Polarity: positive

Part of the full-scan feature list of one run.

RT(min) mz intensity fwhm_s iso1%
5.96 133.975 5.2e1 35 -
5.96 119.960 3.4e1 26 -
5.97 545.057 9.2e1 4 -
5.97 586.085 5.0e1 3 -
5.97 588.080 2.8e1 3 -
5.98 488.127 7.0e1 3 -
5.98 547.057 4.2e1 4 -
5.98 546.068 3.0e1 3 -
5.98 458.112 2.4e1 4 -
6.02 149.023 4.4e1 25 -
6.02 174.955 2.4e1 12 -
6.02 108.907 2.3e1 11 -
6.03 182.962 6.5e1 29 -
6.05 133.928 3.2e1 6 -
6.05 187.928 3.6e1 8 -
6.05 135.971 2.6e1 11 -
6.05 124.961 2.4e1 13 -
6.05 189.927 2.3e1 10 -
6.07 141.988 3.4e1 6 -
6.07 176.952 2.3e1 4 -
6.08 108.515 2.7e1 15 -
6.09 140.994 8.8e1 27 -
6.09 130.967 3.5e1 40 -
6.10 297.079 3.2e1 6 -
6.12 102.093 2.3e1 4 -
6.14 177.055 4.8e1 37 -
6.14 187.923 3.0e1 10 -
6.14 108.963 2.9e1 25 -
6.14 153.960 2.5e1 16 -
6.14 281.053 2.3e1 11 -
6.15 126.969 3.3e1 5 -
6.16 366.119 3.8e1 3 -
6.22 149.932 8.3e1 81 -
6.22 100.959 3.6e1 8 -
6.25 114.959 4.8e1 18 -
6.25 156.990 3.3e1 21 -
6.26 182.962 5.6e1 5 -
6.26 135.970 2.7e1 9 -
6.26 118.958 2.3e1 7 -
6.27 142.991 4.8e1 14 -
6.27 111.519 3.4e1 11 -
6.28 186.974 8.8e1 3 -
6.28 187.926 2.8e1 3 -
6.28 116.969 2.4e1 3 -
6.29 297.080 3.4e1 11 -
6.29 126.966 2.7e1 10 -
6.32 397.039 3.9e1 3 -
6.33 140.993 8.4e1 22 -
6.34 186.981 5.7e1 4 -
6.34 267.892 2.6e1 12 -
6.34 108.906 2.6e1 8 -
6.34 174.957 2.4e1 12 -
6.35 116.966 2.9e1 4 -
6.39 128.951 4.4e1 43 -
6.39 135.968 2.5e1 6 -
6.40 124.963 2.8e1 5 -
6.42 142.991 3.7e1 7 -
6.47 186.977 9.6e1 5 -
6.49 100.960 3.4e1 9 -
6.49 174.957 2.7e1 14 -
6.49 147.934 9.9e1 47 -
6.49 142.987 4.7e1 5 -
6.49 119.958 3.4e1 34 -
6.49 141.986 3.3e1 6 -
6.49 116.971 2.4e1 5 -
6.50 156.991 2.9e1 16 -
6.50 313.902 2.6e1 11 -
6.50 124.961 2.6e1 9 -
6.50 187.923 2.4e1 10 -
6.54 139.988 7.1e1 29 -
6.54 153.961 2.4e1 12 -
6.55 177.054 4.9e1 11 16
6.56 102.092 2.3e1 34 -
6.57 141.958 7.5e1 54 -
6.57 158.000 2.8e1 5 -
6.60 114.959 4.3e1 9 -
6.60 108.959 2.6e1 15 -
6.61 178.990 6.5e1 53 -
6.61 297.082 3.5e1 10 -
6.62 119.962 2.7e1 5 -
6.62 153.957 2.4e1 10 -
6.63 663.265 4.1e1 3 37
6.63 126.965 3.5e1 20 -
6.64 422.176 3.6e1 4 -
6.66 647.268 4.3e1 2 -
6.66 495.218 3.2e1 4 -
6.66 124.962 2.9e1 14 -
6.69 116.955 2.3e1 6 -
6.71 297.079 3.1e1 11 -
6.71 119.960 2.8e1 4 -
6.72 186.973 8.5e1 4 -
6.73 174.957 2.5e1 9 -
6.75 177.052 4.6e1 6 -
6.75 141.984 3.1e1 6 -
6.77 184.924 2.5e1 10 -
6.77 649.274 2.3e1 3 -
6.78 124.960 2.3e1 16 -
6.78 108.904 2.3e1 8 -
6.80 177.054 4.2e1 3 -
6.80 100.956 3.1e1 6 -
